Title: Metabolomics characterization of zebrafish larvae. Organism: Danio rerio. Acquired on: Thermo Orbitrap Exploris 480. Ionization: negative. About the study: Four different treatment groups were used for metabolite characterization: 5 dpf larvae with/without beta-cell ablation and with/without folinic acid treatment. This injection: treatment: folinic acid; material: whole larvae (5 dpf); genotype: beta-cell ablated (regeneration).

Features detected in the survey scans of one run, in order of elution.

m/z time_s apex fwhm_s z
397.115 458 2.3e5 4 1
537.002 458 2.2e5 6 -
196.895 458 1.9e5 5 -
271.473 458 1.1e5 5 -
452.050 458 1.1e5 4 -
170.013 458 8.8e4 5 -
171.006 458 8.0e4 5 -
303.095 458 7.9e4 7 -
216.036 458 7.7e4 5 -
301.484 458 6.9e4 6 -
308.992 458 5.5e4 5 -
88.988 459 5.5e5 8 -
439.097 459 4.8e5 5 1
894.346 459 4.4e5 4 2
180.095 459 3.8e5 4 -
893.844 459 2.2e5 4 -
181.107 459 2.2e5 5 -
87.009 459 1.6e5 8 -
452.121 459 1.5e5 5 -
280.088 459 1.2e5 4 -
389.168 459 1.1e5 5 -
294.077 459 1.1e5 5 -
75.028 459 1.1e5 6 -
216.099 459 7.4e4 3 -
892.840 459 7.2e4 4 2
457.131 459 6.5e4 4 -
179.092 459 5.9e4 5 -
180.104 459 5.7e4 5 -
164.039 460 3.8e5 5 -
365.134 460 2.0e5 5 -
175.072 460 1.6e5 5 -
402.165 460 5.3e5 4 -
505.119 461 7.7e4 5 -
517.140 461 7.0e4 5 -
438.105 462 6.4e5 4 -
518.143 462 3.7e5 5 1
120.032 462 2.8e5 11 -
341.109 462 1.8e5 5 -
250.050 462 1.5e5 6 -
437.102 462 1.2e5 5 -
